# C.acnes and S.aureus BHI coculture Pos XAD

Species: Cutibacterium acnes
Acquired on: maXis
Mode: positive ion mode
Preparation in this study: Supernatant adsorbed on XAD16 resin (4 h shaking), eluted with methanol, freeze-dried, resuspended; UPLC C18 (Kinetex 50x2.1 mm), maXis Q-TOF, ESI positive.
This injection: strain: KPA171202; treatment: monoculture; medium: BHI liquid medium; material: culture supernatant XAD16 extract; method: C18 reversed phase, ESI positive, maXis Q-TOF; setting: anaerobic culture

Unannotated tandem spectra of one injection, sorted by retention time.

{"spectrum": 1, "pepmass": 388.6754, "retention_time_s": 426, "peaks": [[136.0781,52],[137.0813,8],[141.0638,14],[159.0747,15],[185.0937,13],[197.1305,100],[198.1320,15],[203.1030,94],[204.1103,12],[223.1395,6],[225.1269,18],[340.1502,11],[366.1584,14],[383.1952,7]]}

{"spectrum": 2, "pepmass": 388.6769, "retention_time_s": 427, "peaks": [[136.0765,65],[137.0782,9],[141.0636,8],[159.0771,22],[187.0718,12],[197.1291,97],[198.1349,11],[203.1044,100],[204.1086,13],[221.0865,6],[223.1456,8],[225.1261,21],[294.1419,6],[340.1485,9]]}

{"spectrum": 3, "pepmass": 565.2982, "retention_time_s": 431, "peaks": [[193.0980,95],[213.0870,13],[221.0941,31],[222.0926,7],[226.1190,34],[230.1134,100],[231.1175,16],[318.1463,16],[339.2014,15],[356.2165,8],[446.2057,13],[468.2420,29],[469.2506,9],[559.2955,9]]}

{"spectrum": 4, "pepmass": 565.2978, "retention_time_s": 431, "peaks": [[193.0975,64],[194.0977,11],[213.0846,7],[221.0913,29],[226.1172,34],[227.1252,6],[230.1144,100],[231.1183,7],[312.1521,6],[339.2004,11],[340.2043,5],[446.2022,14],[468.2469,20],[559.2938,8]]}

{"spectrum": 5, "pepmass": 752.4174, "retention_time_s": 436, "peaks": [[200.1047,28],[201.1245,65],[215.1385,26],[229.1175,23],[230.1171,23],[231.0808,100],[244.0947,37],[248.1062,32],[284.1614,22],[286.1410,20],[298.1045,20],[315.1228,21],[456.1492,27],[474.1617,54]]}

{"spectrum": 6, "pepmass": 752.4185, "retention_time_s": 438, "peaks": [[199.1814,29],[200.1039,42],[201.1230,48],[229.1185,32],[231.0805,100],[244.0934,42],[244.1290,31],[248.1073,39],[284.1583,32],[315.1291,30],[341.1255,28],[456.1555,32],[457.1459,26],[474.1629,82]]}

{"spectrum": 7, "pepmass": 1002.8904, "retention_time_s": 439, "peaks": [[229.1560,23],[231.0800,9],[245.1139,9],[326.2050,9],[344.1836,10],[365.2159,9],[383.2295,100],[384.2289,38],[472.2338,10],[474.1703,17],[558.2408,9],[587.2484,12],[627.3466,30],[628.3480,11]]}

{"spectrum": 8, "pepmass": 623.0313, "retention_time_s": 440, "peaks": [[331.9532,10],[351.9595,10],[393.9700,24],[413.9787,13],[415.9718,13],[455.9867,21],[457.9816,7],[475.9919,20],[477.9887,40],[540.0058,100],[541.0103,10],[558.0171,34],[559.0177,6],[623.0326,91]]}

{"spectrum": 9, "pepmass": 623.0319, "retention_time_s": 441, "peaks": [[289.9419,6],[331.9543,12],[351.9617,7],[393.9723,21],[413.9775,10],[415.9732,12],[455.9846,16],[475.9959,19],[477.9889,32],[540.0058,93],[541.0076,11],[558.0173,29],[621.4199,6],[623.0314,100]]}

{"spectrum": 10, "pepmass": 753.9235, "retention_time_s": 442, "peaks": [[129.1048,31],[200.1019,27],[201.1237,49],[229.1203,45],[231.0795,100],[244.0916,58],[248.1067,47],[284.1613,29],[315.1299,29],[357.1789,25],[359.1385,33],[456.1521,35],[474.1649,88],[587.2533,29]]}

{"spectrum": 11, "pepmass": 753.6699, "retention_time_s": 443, "peaks": [[200.1029,24],[201.1232,43],[229.1189,33],[231.0804,100],[244.0936,35],[248.1069,31],[298.1043,23],[315.1315,24],[359.1375,25],[456.1541,34],[457.1447,26],[474.1657,64],[475.1658,26],[587.2471,24]]}

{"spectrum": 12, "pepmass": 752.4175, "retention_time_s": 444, "peaks": [[200.1026,30],[201.1230,53],[229.1182,36],[231.0804,100],[244.0923,56],[248.1056,34],[284.1602,34],[298.1017,25],[315.1299,28],[359.1362,30],[456.1526,33],[457.1427,27],[474.1641,82],[587.2512,30]]}

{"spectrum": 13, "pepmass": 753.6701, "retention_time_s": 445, "peaks": [[129.1031,29],[200.1047,31],[201.1232,60],[229.1191,42],[231.0791,100],[244.0934,51],[248.1080,55],[284.1584,39],[315.1281,31],[359.1358,42],[456.1534,32],[457.1399,32],[474.1642,93],[475.1615,29]]}

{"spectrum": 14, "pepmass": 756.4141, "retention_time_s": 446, "peaks": [[129.1022,60],[187.1444,35],[199.1806,40],[200.1037,36],[201.1246,74],[229.1181,48],[231.0821,100],[244.0905,46],[248.1065,57],[284.1626,48],[286.1398,58],[359.1374,36],[474.1605,69],[475.1583,39]]}

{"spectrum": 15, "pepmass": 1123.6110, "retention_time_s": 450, "peaks": [[295.1636,51],[296.1688,28],[344.1809,80],[345.1900,26],[392.2160,69],[455.2696,19],[472.2363,36],[511.2885,35],[539.2830,86],[540.2901,24],[583.3229,40],[652.3682,100],[653.3728,42],[780.4259,35]]}

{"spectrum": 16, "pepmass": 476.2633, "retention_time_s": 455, "peaks": [[107.0880,18],[119.0871,100],[133.0747,6],[135.0816,34],[136.0763,7],[170.0638,4],[180.0954,4],[228.1433,5],[266.1251,5],[281.1340,5],[307.1117,4],[319.0375,4],[415.2184,5],[434.2004,7]]}

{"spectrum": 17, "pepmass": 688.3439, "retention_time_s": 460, "peaks": [[116.0694,19],[171.0833,8],[183.1505,72],[211.1450,91],[229.1552,33],[230.1157,11],[268.0695,47],[269.0699,11],[326.2097,12],[335.1481,100],[336.1549,23],[363.1456,71],[364.1475,18],[460.1955,10]]}

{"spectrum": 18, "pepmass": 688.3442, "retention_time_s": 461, "peaks": [[116.0729,12],[183.1493,66],[184.1532,12],[211.1445,63],[229.1547,13],[250.0584,11],[268.0701,38],[326.2043,22],[335.1485,100],[336.1510,20],[337.1610,7],[363.1449,43],[364.1461,8],[460.1975,14]]}

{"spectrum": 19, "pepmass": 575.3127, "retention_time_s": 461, "peaks": [[183.1474,8],[195.1102,7],[215.1391,100],[216.1438,15],[223.1544,9],[226.1532,8],[253.1240,12],[270.1429,10],[308.1965,8],[321.1552,8],[364.2237,8],[391.2289,9],[409.2425,10],[426.2618,8]]}

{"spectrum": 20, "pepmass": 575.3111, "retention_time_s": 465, "peaks": [[183.1495,8],[195.1162,9],[197.1269,12],[211.1437,12],[212.1044,10],[215.1399,100],[216.1418,21],[226.1542,15],[230.1189,13],[253.1210,9],[270.1409,13],[308.1973,10],[409.2494,11],[538.3072,10]]}

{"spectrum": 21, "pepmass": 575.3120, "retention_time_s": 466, "peaks": [[209.1282,6],[215.1391,100],[216.1433,11],[225.1241,7],[226.1613,9],[253.1236,9],[254.1521,14],[270.1455,14],[308.1983,15],[316.1843,7],[329.2265,7],[391.2331,9],[409.2405,11],[537.3059,7]]}

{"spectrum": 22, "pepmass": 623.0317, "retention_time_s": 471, "peaks": [[289.9427,7],[331.9540,10],[351.9602,8],[393.9715,18],[413.9758,14],[415.9706,13],[455.9868,20],[457.9818,8],[475.9936,20],[477.9876,41],[540.0051,100],[541.0087,15],[558.0153,28],[623.0327,87]]}

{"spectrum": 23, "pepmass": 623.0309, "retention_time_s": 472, "peaks": [[289.9433,7],[331.9536,14],[351.9600,7],[393.9692,23],[413.9769,17],[415.9714,13],[455.9862,25],[457.9840,7],[475.9943,22],[477.9886,46],[540.0056,100],[541.0070,13],[558.0161,37],[623.0311,98]]}

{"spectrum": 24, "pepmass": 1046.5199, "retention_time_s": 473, "peaks": [[141.0610,6],[197.0578,6],[227.1006,8],[245.1103,8],[274.0993,7],[288.1169,8],[315.1334,7],[355.1729,6],[454.2384,7],[472.2867,6],[536.2738,6],[559.2344,9],[560.2671,9],[1046.5216,100]]}

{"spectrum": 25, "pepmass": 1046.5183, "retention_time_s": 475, "peaks": [[208.0478,4],[245.1124,9],[288.1180,6],[320.1596,5],[344.1817,9],[411.2474,4],[427.2161,5],[441.2080,5],[487.1235,5],[524.2508,5],[560.2750,4],[577.2242,6],[1042.5166,8],[1046.5149,100]]}

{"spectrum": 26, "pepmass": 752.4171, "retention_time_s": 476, "peaks": [[199.1784,17],[201.1247,34],[227.0667,20],[229.1180,28],[230.1131,17],[231.0780,100],[244.0962,25],[248.1065,16],[286.1414,17],[359.1341,25],[457.1464,22],[474.1645,32],[587.2491,15],[707.3475,15]]}

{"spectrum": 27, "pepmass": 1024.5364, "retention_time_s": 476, "peaks": [[245.1133,61],[295.1643,100],[355.1597,21],[356.1392,20],[392.2181,83],[393.2199,26],[511.2897,33],[512.2916,20],[539.2822,74],[540.2918,42],[583.3195,40],[652.3668,51],[653.3787,23],[780.4282,23]]}

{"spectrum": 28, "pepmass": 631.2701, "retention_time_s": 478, "peaks": [[130.0503,11],[183.0894,13],[184.0756,22],[188.0718,9],[223.0682,10],[229.0975,100],[230.1005,18],[235.1051,9],[241.0844,14],[245.1241,10],[258.1079,9],[283.1442,9],[356.1577,13],[485.2030,15]]}

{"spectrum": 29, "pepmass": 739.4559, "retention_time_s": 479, "peaks": [[129.1026,14],[176.0345,24],[219.0804,19],[242.1895,21],[247.0749,100],[268.1688,16],[272.1579,17],[296.1614,18],[332.1654,57],[360.1576,68],[361.1672,27],[365.2195,18],[478.2988,20],[737.4922,17]]}

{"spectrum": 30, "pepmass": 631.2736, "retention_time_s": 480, "peaks": [[147.0773,10],[183.1481,7],[184.0791,24],[213.0861,8],[227.1012,7],[229.0984,100],[229.1542,11],[230.1001,10],[241.0835,9],[258.1056,16],[276.1117,9],[328.1701,9],[356.1652,9],[413.1998,6]]}

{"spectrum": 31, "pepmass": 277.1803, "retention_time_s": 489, "peaks": [[123.0860,8],[129.0710,9],[147.0464,100],[148.0452,11],[156.0818,16],[159.0913,12],[165.0608,8],[168.0795,8],[184.0758,50],[185.0809,24],[188.0712,13],[202.0866,15],[203.1046,14],[233.1266,11]]}

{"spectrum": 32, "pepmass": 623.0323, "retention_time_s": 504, "peaks": [[289.9417,6],[331.9543,15],[351.9590,9],[393.9698,24],[413.9759,18],[415.9713,14],[455.9855,21],[457.9810,8],[475.9938,21],[477.9888,37],[540.0062,98],[541.0092,13],[558.0179,35],[623.0330,100]]}

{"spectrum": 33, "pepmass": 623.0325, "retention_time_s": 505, "peaks": [[331.9537,11],[351.9619,7],[353.9539,6],[393.9724,21],[413.9763,14],[415.9712,18],[455.9876,20],[457.9824,8],[475.9952,24],[477.9901,39],[540.0059,100],[541.0121,9],[558.0158,33],[623.0327,98]]}

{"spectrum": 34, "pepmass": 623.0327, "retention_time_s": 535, "peaks": [[289.9421,7],[331.9539,12],[351.9585,7],[393.9703,24],[413.9756,13],[415.9711,14],[455.9861,20],[457.9789,7],[475.9944,23],[477.9886,39],[540.0063,100],[541.0067,13],[558.0165,35],[623.0330,92]]}

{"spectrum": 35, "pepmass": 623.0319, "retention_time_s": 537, "peaks": [[289.9428,7],[331.9531,9],[351.9608,9],[393.9698,20],[413.9755,14],[415.9712,13],[455.9889,21],[457.9827,7],[475.9950,26],[477.9887,37],[540.0064,100],[541.0065,13],[558.0161,30],[623.0339,89]]}

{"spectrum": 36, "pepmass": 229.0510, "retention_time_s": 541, "peaks": [[115.0577,7],[131.0661,4],[142.0671,12],[148.0900,7],[156.0911,5],[159.0940,4],[172.0231,4],[172.9772,4],[183.0931,100],[184.0914,11],[184.9454,4],[188.0730,7]]}

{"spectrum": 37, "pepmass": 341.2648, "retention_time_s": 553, "peaks": [[108.0481,7],[115.0553,6],[120.0839,9],[135.1193,7],[136.1132,7],[149.1308,6],[165.1000,12],[184.0801,6],[193.0993,6],[206.0144,7],[236.0656,6],[244.1208,7],[338.3465,6],[341.2653,100]]}

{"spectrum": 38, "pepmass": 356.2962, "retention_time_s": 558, "peaks": [[113.0439,18],[119.0536,100],[129.0720,15],[131.0520,17],[134.0753,14],[137.0649,18],[143.0922,20],[147.0855,43],[149.0677,22],[151.0767,18],[177.0952,17],[180.1150,15],[279.2546,15],[311.1695,14]]}

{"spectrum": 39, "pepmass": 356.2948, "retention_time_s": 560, "peaks": [[95.0898,23],[97.1067,21],[105.0380,29],[115.0603,28],[119.0540,100],[133.0697,57],[137.0635,52],[147.0846,31],[149.0654,30],[161.1036,33],[177.0946,24],[183.1142,19],[189.0267,19],[296.2456,23]]}

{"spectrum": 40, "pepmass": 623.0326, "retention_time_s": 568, "peaks": [[289.9409,8],[331.9539,13],[351.9601,9],[393.9690,25],[413.9783,18],[415.9720,16],[455.9859,21],[475.9927,24],[477.9898,40],[540.0067,100],[541.0084,14],[558.0161,37],[620.4420,10],[623.0320,96]]}

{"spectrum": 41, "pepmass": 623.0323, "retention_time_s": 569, "peaks": [[331.9524,13],[351.9615,9],[393.9696,21],[413.9769,13],[415.9730,14],[455.9872,21],[475.9929,24],[477.9886,37],[540.0056,100],[541.0082,13],[558.0172,33],[619.4388,7],[620.4426,10],[623.0323,92]]}

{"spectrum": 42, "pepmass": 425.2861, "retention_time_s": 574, "peaks": [[113.0998,2],[147.1170,2],[196.0504,2],[202.1136,2],[212.0796,2],[214.0872,2],[255.1475,3],[301.1375,3],[339.1787,2],[361.3222,2],[364.1561,2],[381.2668,3],[423.2514,3],[425.2878,100]]}

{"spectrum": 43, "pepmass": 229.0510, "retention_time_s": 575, "peaks": [[115.0563,9],[124.0891,5],[143.0716,3],[148.0968,5],[155.0621,5],[168.0721,5],[168.0986,3],[176.0779,4],[183.0927,100],[184.0960,16],[185.1024,4],[209.0833,3]]}

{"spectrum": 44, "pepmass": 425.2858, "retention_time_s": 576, "peaks": [[101.0640,18],[111.0441,15],[126.0563,17],[154.1592,14],[172.0164,15],[195.1261,13],[264.0654,14],[308.1476,20],[315.1232,24],[324.3292,22],[378.1969,15],[380.2045,15],[381.2827,13],[425.2845,100]]}

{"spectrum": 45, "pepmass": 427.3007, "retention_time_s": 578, "peaks": [[164.9891,5],[171.0196,6],[177.1664,6],[195.0994,6],[220.0885,6],[223.1576,6],[269.1441,5],[279.1543,9],[315.1177,7],[316.1304,6],[324.3267,10],[326.1967,6],[336.2303,8],[427.3020,100]]}

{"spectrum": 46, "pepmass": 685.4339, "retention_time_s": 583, "peaks": [[120.0837,4],[181.0984,4],[195.0987,4],[203.1034,4],[211.1433,5],[230.1119,4],[299.2926,4],[326.2010,4],[367.2091,4],[418.7917,4],[496.2613,4],[547.4785,6],[683.4281,4],[685.4333,100]]}

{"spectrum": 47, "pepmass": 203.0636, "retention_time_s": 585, "peaks": [[96.0438,6],[144.0820,11],[155.0581,6],[163.0317,6],[163.0942,8],[164.0404,10],[164.0799,6],[170.0852,6],[174.1039,7],[175.0950,5],[188.0405,16],[203.0657,100]]}

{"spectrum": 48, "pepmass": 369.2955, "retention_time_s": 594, "peaks": [[136.0602,5],[159.1124,5],[164.9235,5],[168.1071,8],[173.0833,5],[177.1067,5],[222.0608,9],[222.1106,7],[223.1019,6],[253.1483,6],[279.1704,8],[324.3273,6],[350.1007,5],[369.2949,100]]}

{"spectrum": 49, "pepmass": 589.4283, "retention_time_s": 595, "peaks": [[111.0781,4],[310.3095,6],[320.2030,3],[333.1986,3],[348.1906,3],[545.2760,5],[558.0207,5],[569.3265,3],[587.5482,91],[589.4322,100]]}

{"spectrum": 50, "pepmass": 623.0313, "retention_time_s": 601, "peaks": [[269.9381,6],[289.9441,8],[331.9535,12],[351.9600,8],[393.9704,22],[413.9747,16],[415.9745,13],[455.9880,21],[475.9933,28],[477.9910,34],[540.0060,94],[541.0087,12],[558.0173,32],[623.0318,100]]}

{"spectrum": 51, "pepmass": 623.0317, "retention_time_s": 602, "peaks": [[289.9424,8],[331.9522,11],[351.9586,7],[393.9705,24],[413.9738,14],[415.9738,15],[455.9896,21],[457.9828,6],[475.9938,25],[477.9879,35],[540.0064,100],[541.0069,11],[558.0164,33],[623.0316,79]]}

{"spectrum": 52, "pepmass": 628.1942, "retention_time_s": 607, "peaks": [[167.0566,22],[223.0635,69],[225.0424,56],[285.0089,39],[286.0096,25],[299.0613,85],[300.0622,26],[301.0634,20],[303.0202,19],[355.0709,100],[356.0712,45],[357.0692,18],[359.0284,42],[373.0807,19]]}

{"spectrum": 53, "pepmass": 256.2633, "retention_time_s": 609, "peaks": [[102.0943,8],[116.1058,3],[127.0769,4],[152.0596,4],[158.1529,5],[180.1078,3],[182.1208,6],[188.1144,3],[210.1125,8],[211.1172,7],[212.1277,11],[213.1292,3],[254.2512,4],[256.2646,100]]}

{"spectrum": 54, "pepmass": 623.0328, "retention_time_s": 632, "peaks": [[289.9426,8],[331.9516,9],[351.9590,8],[353.9539,7],[393.9711,21],[413.9763,14],[415.9672,12],[455.9845,22],[475.9927,25],[477.9893,42],[540.0043,97],[541.0090,14],[558.0180,35],[623.0305,100]]}

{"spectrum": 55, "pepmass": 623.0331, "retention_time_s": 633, "peaks": [[289.9443,8],[331.9523,12],[351.9617,8],[393.9698,33],[413.9756,14],[415.9712,10],[455.9877,17],[457.9857,10],[475.9913,25],[477.9901,36],[540.0046,97],[541.0037,12],[558.0172,36],[623.0320,100]]}

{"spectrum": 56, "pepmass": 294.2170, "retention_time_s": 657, "peaks": [[115.0627,8],[125.0731,37],[134.1033,11],[137.0725,30],[164.1104,11],[216.0034,15],[221.1651,52],[237.1205,13],[247.1396,9],[249.1082,9],[249.1589,100],[250.1662,16],[292.2012,9],[294.2163,54]]}

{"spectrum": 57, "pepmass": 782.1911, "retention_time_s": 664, "peaks": [[167.0583,20],[299.0592,18],[300.0641,21],[301.0596,18],[302.0604,14],[355.0831,17],[357.0653,27],[359.0676,32],[371.0970,15],[372.1026,14],[373.0865,22],[375.0723,16],[431.0769,20],[782.1907,100]]}

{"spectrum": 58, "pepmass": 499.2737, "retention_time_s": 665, "peaks": [[115.0776,6],[133.0831,5],[134.0217,5],[193.0970,5],[280.1106,5],[295.1989,5],[305.0891,5],[451.2689,7],[480.1806,5],[497.2614,7],[499.2728,100]]}

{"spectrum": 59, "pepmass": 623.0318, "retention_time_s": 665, "peaks": [[289.9449,14],[329.9540,11],[331.9552,14],[351.9653,15],[393.9671,26],[413.9758,25],[415.9724,12],[455.9841,25],[475.9896,31],[477.9891,49],[540.0069,100],[541.0085,21],[558.0225,33],[623.0327,88]]}

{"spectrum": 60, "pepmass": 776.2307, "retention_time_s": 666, "peaks": [[167.0564,22],[223.0630,50],[225.0449,13],[281.0490,12],[285.0076,25],[299.0596,70],[301.0591,11],[303.0168,12],[355.0701,100],[356.0700,41],[359.0288,54],[361.0322,12],[371.0968,32],[429.0866,12]]}
